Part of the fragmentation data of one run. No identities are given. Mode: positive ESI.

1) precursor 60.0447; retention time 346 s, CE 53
53.747 (19), 60.045 (999)

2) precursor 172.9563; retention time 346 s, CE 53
92.004 (999), 95.110 (299), 100.908 (279)

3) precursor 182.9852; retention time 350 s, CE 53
64.020 (682), 92.003 (999), 110.853 (624), 150.867 (664)

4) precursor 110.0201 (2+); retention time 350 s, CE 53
64.393 (348), 65.008 (376), 69.045 (692), 74.452 (340), 75.080 (370), 82.053 (505), 83.060 (469), 86.432 (383), 87.004 (759), 92.001 (414), 98.512 (999), 118.830 (376)

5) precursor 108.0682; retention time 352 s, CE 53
50.936 (566), 61.850 (613), 81.571 (653), 84.803 (764), 89.691 (718), 90.354 (672), 92.002 (999)

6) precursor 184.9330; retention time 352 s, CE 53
53.028 (781), 64.431 (999), 72.079 (900), 84.530 (823), 137.891 (989), 148.540 (982)

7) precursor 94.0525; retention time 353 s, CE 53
54.695 (174), 55.639 (160), 60.241 (174), 64.675 (168), 67.042 (205), 69.632 (189), 73.523 (190), 92.003 (999)

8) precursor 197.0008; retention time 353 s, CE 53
72.937 (999), 89.095 (679), 90.947 (764), 145.104 (747)

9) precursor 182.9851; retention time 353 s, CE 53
56.942 (505), 59.530 (468), 72.980 (546), 82.859 (560), 92.003 (999), 123.485 (813)

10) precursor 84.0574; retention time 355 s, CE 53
50.971 (345), 56.050 (999), 69.036 (306)

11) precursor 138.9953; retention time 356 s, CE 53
91.998 (402), 92.004 (637), 93.045 (553), 98.060 (537), 121.040 (999)

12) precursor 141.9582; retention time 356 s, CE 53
100.076 (528), 101.079 (999), 104.112 (235), 133.178 (275)

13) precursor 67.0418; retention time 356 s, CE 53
66.034 (708), 67.029 (999), 67.037 (137)

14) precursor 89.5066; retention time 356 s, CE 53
72.044 (999), 72.081 (882)

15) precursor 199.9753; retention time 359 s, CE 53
50.135 (908), 52.112 (839), 52.653 (792), 66.520 (832), 75.759 (834), 83.159 (884), 92.000 (999), 166.503 (887), 174.708 (963)

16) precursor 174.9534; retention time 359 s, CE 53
92.003 (999), 94.544 (596), 102.887 (561), 133.235 (499), 134.181 (655), 153.283 (566)

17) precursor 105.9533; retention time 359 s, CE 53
70.065 (830), 70.106 (535), 79.793 (480), 88.076 (999), 101.531 (525), 101.686 (522)

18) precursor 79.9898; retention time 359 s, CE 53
64.150 (999)

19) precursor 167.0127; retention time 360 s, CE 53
56.481 (631), 66.518 (746), 68.179 (738), 75.395 (758), 77.710 (638), 78.525 (739), 92.001 (999), 117.165 (746), 126.067 (863), 150.161 (688), 154.290 (883)

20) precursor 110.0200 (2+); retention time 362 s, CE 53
51.485 (189), 54.305 (212), 69.045 (718), 83.729 (259), 87.004 (938), 96.010 (368), 98.512 (999), 110.021 (356), 113.964 (815), 116.410 (290), 131.744 (310), 131.975 (434)

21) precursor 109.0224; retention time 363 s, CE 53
55.822 (804), 57.097 (862), 57.505 (782), 58.688 (891), 71.732 (903), 85.581 (999), 100.063 (983), 106.943 (889)

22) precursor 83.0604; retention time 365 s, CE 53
75.012 (156), 83.060 (999)

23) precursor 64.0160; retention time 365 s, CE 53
52.034 (363), 64.019 (999)

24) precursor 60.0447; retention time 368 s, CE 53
53.667 (19), 60.045 (999)

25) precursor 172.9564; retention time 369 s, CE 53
85.112 (563), 90.903 (999), 130.144 (634), 149.940 (540)

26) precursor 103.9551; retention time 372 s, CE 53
58.065 (574), 60.081 (999), 86.060 (275), 92.000 (185)

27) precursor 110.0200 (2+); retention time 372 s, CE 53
52.263 (254), 59.202 (264), 64.967 (254), 71.206 (311), 83.060 (534), 87.004 (794), 90.101 (345), 92.004 (999), 96.009 (385), 96.712 (318), 98.512 (538), 113.964 (861), 125.742 (395), 131.975 (335), 138.752 (294), 147.551 (328)

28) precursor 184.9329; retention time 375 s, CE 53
52.827 (778), 55.917 (775), 61.847 (999), 69.724 (856), 98.376 (916)

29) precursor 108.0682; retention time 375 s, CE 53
51.415 (702), 67.510 (745), 82.192 (999), 93.042 (958)

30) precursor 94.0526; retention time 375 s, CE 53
52.019 (999), 55.919 (579), 72.910 (613)

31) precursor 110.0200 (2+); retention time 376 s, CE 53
51.816 (672), 63.258 (700), 77.781 (785), 77.815 (753), 79.205 (700), 80.771 (721), 82.052 (996), 83.060 (971), 151.367 (999), 160.486 (772), 176.080 (836), 177.229 (856)

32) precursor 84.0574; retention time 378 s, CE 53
53.003 (330), 56.050 (456), 84.056 (999)

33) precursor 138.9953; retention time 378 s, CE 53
72.937 (522), 81.045 (453), 83.060 (520), 93.045 (738), 95.060 (673), 98.060 (999), 121.040 (937), 121.076 (473)

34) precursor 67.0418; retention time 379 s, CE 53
66.034 (576), 67.029 (999), 67.042 (179)

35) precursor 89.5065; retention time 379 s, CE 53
60.093 (406), 71.060 (751), 72.044 (999), 72.081 (681)

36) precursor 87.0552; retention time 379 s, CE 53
70.066 (46), 75.071 (36), 87.055 (999)

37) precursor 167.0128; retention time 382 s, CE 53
54.890 (803), 57.689 (829), 61.174 (879), 80.483 (762), 84.960 (864), 89.837 (842), 92.005 (799), 106.819 (975), 109.951 (980), 129.189 (999), 141.359 (994)

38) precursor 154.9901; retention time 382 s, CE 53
91.954 (525), 92.002 (999), 97.126 (507), 131.974 (563)

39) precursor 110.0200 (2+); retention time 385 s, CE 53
57.243 (186), 69.045 (579), 72.937 (245), 75.496 (197), 79.893 (176), 87.004 (999), 89.507 (184), 90.948 (231), 92.003 (250), 93.525 (217), 96.009 (247), 98.512 (720), 101.852 (181), 103.090 (186), 110.020 (396), 113.964 (723), 123.185 (190), 131.974 (314)

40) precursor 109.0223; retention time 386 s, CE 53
62.881 (668), 77.008 (786), 81.881 (999), 84.653 (703)

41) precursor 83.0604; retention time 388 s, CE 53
79.236 (220), 83.061 (999)

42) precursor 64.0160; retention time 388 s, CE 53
52.020 (449), 53.340 (485), 55.929 (513), 60.887 (493), 64.018 (999)

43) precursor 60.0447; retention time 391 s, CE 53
60.045 (999), 60.081 (546)

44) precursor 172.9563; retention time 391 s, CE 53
51.192 (479), 51.541 (478), 90.903 (999), 101.277 (547), 133.302 (567), 155.082 (662), 158.271 (517)

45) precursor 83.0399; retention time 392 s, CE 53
55.294 (869), 56.050 (871), 60.225 (780), 61.788 (821), 64.124 (751), 64.499 (736), 66.491 (999), 73.364 (804)

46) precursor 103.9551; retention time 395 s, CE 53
58.066 (481), 60.081 (999), 62.060 (302), 86.061 (700), 86.097 (269), 87.044 (273)

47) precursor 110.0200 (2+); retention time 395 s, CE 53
67.514 (147), 69.045 (297), 72.937 (253), 78.076 (188), 82.053 (243), 83.061 (247), 83.340 (190), 87.004 (999), 92.002 (301), 96.009 (240), 98.512 (477), 108.273 (166), 110.020 (299), 113.964 (724), 116.595 (175), 131.974 (207), 155.137 (197)

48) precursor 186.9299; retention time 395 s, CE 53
62.929 (999), 77.927 (166), 78.873 (168), 81.916 (148), 98.853 (157), 121.966 (394), 144.983 (210)

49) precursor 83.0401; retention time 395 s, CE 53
58.750 (999)

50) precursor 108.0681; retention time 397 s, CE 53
66.993 (514), 78.995 (473), 92.003 (999)

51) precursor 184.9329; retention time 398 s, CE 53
55.210 (872), 58.872 (764), 99.126 (981), 100.982 (886), 101.417 (999), 102.008 (918)

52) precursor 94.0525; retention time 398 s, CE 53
52.019 (942), 56.905 (656), 87.060 (736), 91.998 (876), 92.004 (999)

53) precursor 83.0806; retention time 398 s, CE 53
66.958 (911), 69.955 (900), 71.018 (999)

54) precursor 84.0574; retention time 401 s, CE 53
53.003 (809), 56.050 (871), 72.051 (424), 84.056 (999)

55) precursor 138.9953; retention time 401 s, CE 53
63.923 (332), 72.938 (533), 98.060 (573), 121.040 (999)

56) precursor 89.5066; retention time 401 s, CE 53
58.029 (472), 72.045 (999), 72.081 (676)

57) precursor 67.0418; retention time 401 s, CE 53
52.406 (960), 57.387 (999)

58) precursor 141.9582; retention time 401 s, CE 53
92.001 (143), 100.076 (504), 101.079 (999)

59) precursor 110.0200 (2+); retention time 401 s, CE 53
50.208 (582), 52.773 (456), 56.050 (999), 57.626 (496), 59.603 (580), 61.788 (492), 64.700 (582), 70.065 (723), 83.061 (967), 86.108 (600), 95.925 (597), 176.086 (670)

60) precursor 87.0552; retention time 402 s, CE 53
87.055 (999), 87.064 (150), 87.092 (52)

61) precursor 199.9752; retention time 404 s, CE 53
51.841 (527), 65.249 (604), 65.861 (580), 71.929 (654), 90.599 (733), 92.005 (999), 107.149 (638)

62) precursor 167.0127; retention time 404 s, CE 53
50.482 (465), 53.254 (474), 54.121 (572), 57.430 (582), 64.278 (558), 75.601 (564), 77.986 (588), 82.298 (553), 92.003 (999), 155.488 (584)

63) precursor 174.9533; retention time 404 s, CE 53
77.306 (741), 89.676 (764), 92.001 (808), 133.747 (918), 162.891 (999)

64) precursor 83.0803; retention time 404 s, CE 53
71.736 (938), 77.845 (999)

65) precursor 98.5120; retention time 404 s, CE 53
57.045 (999), 70.065 (385), 81.045 (527), 92.002 (393)

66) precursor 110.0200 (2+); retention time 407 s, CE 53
51.569 (111), 57.192 (121), 69.045 (480), 72.937 (330), 75.622 (128), 87.004 (999), 96.009 (263), 97.965 (158), 98.512 (629), 100.009 (125), 110.020 (172), 113.964 (563), 131.975 (289), 147.931 (130), 154.991 (317)

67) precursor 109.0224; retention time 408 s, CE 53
59.052 (284), 59.055 (377), 92.002 (999)

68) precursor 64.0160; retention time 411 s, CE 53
50.296 (412), 59.483 (462), 64.018 (999)

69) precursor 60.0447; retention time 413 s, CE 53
60.045 (999), 60.081 (505)

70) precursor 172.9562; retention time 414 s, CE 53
54.655 (425), 61.912 (380), 73.233 (474), 90.903 (999), 93.174 (493)

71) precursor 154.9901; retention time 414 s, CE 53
67.990 (717), 72.081 (724), 92.004 (999), 114.092 (975)

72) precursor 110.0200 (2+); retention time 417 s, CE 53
51.337 (202), 69.045 (344), 72.937 (334), 77.918 (217), 77.929 (225), 81.056 (215), 82.052 (232), 83.060 (302), 87.004 (870), 92.004 (463), 96.009 (384), 98.512 (898), 107.518 (284), 110.020 (335), 113.964 (999), 114.080 (268), 131.974 (326), 154.991 (247)

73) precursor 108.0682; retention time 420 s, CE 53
71.917 (894), 75.079 (841), 92.069 (999)

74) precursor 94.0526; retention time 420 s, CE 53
53.026 (953), 70.597 (658), 73.118 (680), 92.003 (999)

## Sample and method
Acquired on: Thermo Q Exactive Orbitrap
Study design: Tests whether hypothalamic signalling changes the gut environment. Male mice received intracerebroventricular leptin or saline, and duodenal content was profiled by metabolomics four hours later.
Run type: blank
Study: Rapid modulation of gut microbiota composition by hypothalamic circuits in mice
